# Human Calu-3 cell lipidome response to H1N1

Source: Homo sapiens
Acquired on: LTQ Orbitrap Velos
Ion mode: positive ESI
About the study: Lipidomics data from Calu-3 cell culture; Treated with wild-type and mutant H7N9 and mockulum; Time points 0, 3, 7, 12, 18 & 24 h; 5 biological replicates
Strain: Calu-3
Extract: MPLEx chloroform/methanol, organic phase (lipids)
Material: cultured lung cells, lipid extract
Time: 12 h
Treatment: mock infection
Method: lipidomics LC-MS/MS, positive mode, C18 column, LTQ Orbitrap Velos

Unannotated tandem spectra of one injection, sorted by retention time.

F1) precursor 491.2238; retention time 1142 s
{"mz": 377.1330, "i": 3}
{"mz": 378.0924, "i": 24}
{"mz": 379.0968, "i": 36}
{"mz": 434.1815, "i": 34}
{"mz": 435.1513, "i": 100}
{"mz": 473.3766, "i": 2}

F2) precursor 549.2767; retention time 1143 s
{"mz": 184.0682, "i": 45}
{"mz": 208.0971, "i": 52}
{"mz": 433.9526, "i": 25}
{"mz": 444.2990, "i": 88}
{"mz": 461.4943, "i": 69}
{"mz": 462.4200, "i": 86}
{"mz": 493.2282, "i": 28}
{"mz": 530.7335, "i": 59}
{"mz": 531.4297, "i": 100}
{"mz": 532.3574, "i": 44}

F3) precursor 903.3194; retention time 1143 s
{"mz": 369.1830, "i": 3}
{"mz": 399.0783, "i": 16}
{"mz": 433.1200, "i": 9}
{"mz": 439.0121, "i": 3}
{"mz": 479.0444, "i": 33}
{"mz": 495.0757, "i": 100}
{"mz": 513.0858, "i": 36}
{"mz": 847.2565, "i": 7}

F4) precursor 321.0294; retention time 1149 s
{"mz": 146.9530, "i": 100}
{"mz": 147.9590, "i": 2}
{"mz": 161.0492, "i": 4}
{"mz": 164.9970, "i": 6}
{"mz": 175.0960, "i": 7}
{"mz": 223.1155, "i": 14}
{"mz": 239.0743, "i": 6}
{"mz": 241.1022, "i": 42}
{"mz": 255.0139, "i": 16}
{"mz": 303.1371, "i": 5}

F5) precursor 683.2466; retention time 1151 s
{"mz": 195.0268, "i": 100}
{"mz": 464.3018, "i": 13}
{"mz": 589.5007, "i": 8}
{"mz": 620.4601, "i": 15}
{"mz": 623.4557, "i": 13}
{"mz": 627.3667, "i": 31}
{"mz": 647.0438, "i": 9}
{"mz": 664.8649, "i": 18}
{"mz": 665.6132, "i": 12}
{"mz": 666.4928, "i": 14}

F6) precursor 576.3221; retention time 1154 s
{"mz": 433.1605, "i": 100}
{"mz": 489.2828, "i": 6}
{"mz": 518.4488, "i": 4}
{"mz": 523.2333, "i": 4}
{"mz": 531.3250, "i": 16}
{"mz": 540.2726, "i": 3}
{"mz": 557.4796, "i": 4}
{"mz": 558.3964, "i": 10}
{"mz": 559.3876, "i": 26}
{"mz": 567.9752, "i": 4}

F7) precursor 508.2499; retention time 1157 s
{"mz": 257.0143, "i": 7}
{"mz": 397.1775, "i": 8}
{"mz": 421.2654, "i": 100}
{"mz": 422.0682, "i": 7}
{"mz": 433.2523, "i": 9}
{"mz": 450.2405, "i": 11}
{"mz": 453.1779, "i": 24}
{"mz": 490.2713, "i": 34}
{"mz": 490.9841, "i": 8}
{"mz": 493.7649, "i": 10}

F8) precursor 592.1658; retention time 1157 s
{"mz": 479.0442, "i": 12}
{"mz": 495.0755, "i": 100}
{"mz": 513.0856, "i": 42}
{"mz": 551.1377, "i": 4}
{"mz": 569.1488, "i": 4}

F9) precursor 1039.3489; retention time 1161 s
{"mz": 479.0436, "i": 6}
{"mz": 495.0757, "i": 100}
{"mz": 513.0860, "i": 55}
{"mz": 927.2220, "i": 39}

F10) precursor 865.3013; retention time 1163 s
{"mz": 377.1363, "i": 64}
{"mz": 433.1908, "i": 100}
{"mz": 663.5193, "i": 16}
{"mz": 767.5287, "i": 20}
{"mz": 777.4315, "i": 21}
{"mz": 778.4941, "i": 26}
{"mz": 829.5776, "i": 19}
{"mz": 847.5300, "i": 52}
{"mz": 848.5090, "i": 18}
{"mz": 857.5524, "i": 15}

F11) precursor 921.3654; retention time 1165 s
{"mz": 833.6438, "i": 11}
{"mz": 834.6053, "i": 5}
{"mz": 848.1908, "i": 5}
{"mz": 865.3280, "i": 100}
{"mz": 877.4192, "i": 6}
{"mz": 884.9919, "i": 6}
{"mz": 893.8971, "i": 6}
{"mz": 903.2981, "i": 13}
{"mz": 903.9406, "i": 8}
{"mz": 912.2803, "i": 5}

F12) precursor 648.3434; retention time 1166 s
{"mz": 184.1343, "i": 36}
{"mz": 552.3245, "i": 14}
{"mz": 563.0827, "i": 19}
{"mz": 573.1622, "i": 25}
{"mz": 585.1611, "i": 15}
{"mz": 591.1556, "i": 29}
{"mz": 592.2946, "i": 100}
{"mz": 601.1473, "i": 37}
{"mz": 630.4698, "i": 57}
{"mz": 639.5320, "i": 12}

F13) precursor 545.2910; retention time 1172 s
{"mz": 485.2851, "i": 21}
{"mz": 486.3045, "i": 13}
{"mz": 487.2487, "i": 100}
{"mz": 489.2923, "i": 6}
{"mz": 500.9439, "i": 4}
{"mz": 509.3921, "i": 3}
{"mz": 510.3371, "i": 5}
{"mz": 527.2368, "i": 12}
{"mz": 528.3140, "i": 8}
{"mz": 536.8258, "i": 3}

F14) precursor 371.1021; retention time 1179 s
{"mz": 128.9299, "i": 3}
{"mz": 241.0690, "i": 4}
{"mz": 242.1985, "i": 5}
{"mz": 259.1153, "i": 14}
{"mz": 311.2073, "i": 3}
{"mz": 329.0620, "i": 10}
{"mz": 339.2769, "i": 8}
{"mz": 353.1140, "i": 8}
{"mz": 354.4006, "i": 3}
{"mz": 355.0217, "i": 100}

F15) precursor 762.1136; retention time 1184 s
{"mz": 133.0860, "i": 3}
{"mz": 170.1175, "i": 38}
{"mz": 184.0732, "i": 27}
{"mz": 185.0768, "i": 4}
{"mz": 198.1123, "i": 100}
{"mz": 647.0495, "i": 9}

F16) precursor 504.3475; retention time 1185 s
{"mz": 104.1071, "i": 39}
{"mz": 445.2689, "i": 100}
{"mz": 504.3423, "i": 36}

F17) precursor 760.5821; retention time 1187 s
{"mz": 183.9680, "i": 28}
{"mz": 281.0992, "i": 4}
{"mz": 285.3082, "i": 4}
{"mz": 459.3083, "i": 4}
{"mz": 499.3882, "i": 7}
{"mz": 505.1925, "i": 4}
{"mz": 547.3575, "i": 21}
{"mz": 557.3580, "i": 4}
{"mz": 606.5261, "i": 7}
{"mz": 743.5453, "i": 100}

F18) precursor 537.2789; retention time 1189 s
{"mz": 193.1219, "i": 12}
{"mz": 281.0918, "i": 10}
{"mz": 282.1438, "i": 13}
{"mz": 295.1871, "i": 26}
{"mz": 313.2346, "i": 10}
{"mz": 399.1927, "i": 55}
{"mz": 417.2440, "i": 11}
{"mz": 504.1198, "i": 29}
{"mz": 519.4741, "i": 41}
{"mz": 520.2468, "i": 100}

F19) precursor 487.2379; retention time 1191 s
{"mz": 151.0520, "i": 6}
{"mz": 217.0987, "i": 42}
{"mz": 235.1092, "i": 100}
{"mz": 281.0701, "i": 63}
{"mz": 375.1718, "i": 7}
{"mz": 469.2272, "i": 2}
{"mz": 487.2365, "i": 14}

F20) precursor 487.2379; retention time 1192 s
{"mz": 217.1487, "i": 5}
{"mz": 235.0716, "i": 55}
{"mz": 281.0412, "i": 100}
{"mz": 281.9060, "i": 3}
{"mz": 431.2267, "i": 20}
{"mz": 469.3721, "i": 2}

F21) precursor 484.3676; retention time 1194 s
{"mz": 104.0567, "i": 100}
{"mz": 105.0121, "i": 43}
{"mz": 422.0772, "i": 4}
{"mz": 423.2527, "i": 13}
{"mz": 424.1429, "i": 10}
{"mz": 428.1867, "i": 5}
{"mz": 465.3587, "i": 4}
{"mz": 466.3627, "i": 29}
{"mz": 467.3232, "i": 51}
{"mz": 475.9219, "i": 7}

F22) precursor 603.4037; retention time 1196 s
{"mz": 287.9263, "i": 37}
{"mz": 464.5303, "i": 67}
{"mz": 483.2771, "i": 53}
{"mz": 500.3653, "i": 52}
{"mz": 518.3297, "i": 43}
{"mz": 543.4803, "i": 59}
{"mz": 545.4294, "i": 91}
{"mz": 559.2669, "i": 73}
{"mz": 585.2822, "i": 100}
{"mz": 594.5544, "i": 43}

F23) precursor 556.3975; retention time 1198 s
{"mz": 104.1071, "i": 100}
{"mz": 184.0731, "i": 20}
{"mz": 556.3965, "i": 45}

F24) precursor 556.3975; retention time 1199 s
{"mz": 184.0938, "i": 12}
{"mz": 371.2633, "i": 25}
{"mz": 415.3327, "i": 45}
{"mz": 469.3826, "i": 11}
{"mz": 496.0674, "i": 27}
{"mz": 497.4237, "i": 29}
{"mz": 521.3815, "i": 10}
{"mz": 538.2786, "i": 50}
{"mz": 539.4073, "i": 100}
{"mz": 547.3948, "i": 10}

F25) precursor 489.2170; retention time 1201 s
{"mz": 117.0102, "i": 29}
{"mz": 147.0207, "i": 43}
{"mz": 165.0307, "i": 18}
{"mz": 175.0141, "i": 8}
{"mz": 321.0288, "i": 95}
{"mz": 377.0914, "i": 100}
{"mz": 432.0905, "i": 31}
{"mz": 433.1544, "i": 33}
{"mz": 466.1321, "i": 14}
{"mz": 489.2151, "i": 32}

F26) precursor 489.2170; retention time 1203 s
{"mz": 283.0798, "i": 10}
{"mz": 377.0709, "i": 45}
{"mz": 401.1273, "i": 3}
{"mz": 433.1284, "i": 100}
{"mz": 434.4840, "i": 3}
{"mz": 447.2423, "i": 4}
{"mz": 448.0536, "i": 14}
{"mz": 471.2219, "i": 8}
{"mz": 472.3553, "i": 4}
{"mz": 480.6515, "i": 4}

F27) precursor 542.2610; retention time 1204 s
{"mz": 139.0955, "i": 4}
{"mz": 209.1400, "i": 54}
{"mz": 215.0329, "i": 9}
{"mz": 283.1823, "i": 24}
{"mz": 297.1173, "i": 6}
{"mz": 311.1151, "i": 6}
{"mz": 367.1695, "i": 100}
{"mz": 482.3703, "i": 5}
{"mz": 524.5007, "i": 10}
{"mz": 525.3383, "i": 63}

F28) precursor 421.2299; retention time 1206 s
{"mz": 266.2842, "i": 58}
{"mz": 267.2875, "i": 39}
{"mz": 309.1039, "i": 8}
{"mz": 365.1666, "i": 100}

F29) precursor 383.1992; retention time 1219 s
{"mz": 159.0613, "i": 12}
{"mz": 177.0789, "i": 10}
{"mz": 215.0331, "i": 26}
{"mz": 267.0784, "i": 10}
{"mz": 271.3149, "i": 8}
{"mz": 283.1772, "i": 27}
{"mz": 323.2632, "i": 17}
{"mz": 327.1501, "i": 100}
{"mz": 353.4071, "i": 12}
{"mz": 365.3417, "i": 16}

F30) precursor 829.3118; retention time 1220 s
{"mz": 391.0553, "i": 3}
{"mz": 429.0885, "i": 3}
{"mz": 430.0914, "i": 3}
{"mz": 431.0869, "i": 34}
{"mz": 447.1194, "i": 6}
{"mz": 449.0978, "i": 5}
{"mz": 463.1310, "i": 5}
{"mz": 464.1350, "i": 7}
{"mz": 465.1287, "i": 70}
{"mz": 829.3100, "i": 100}
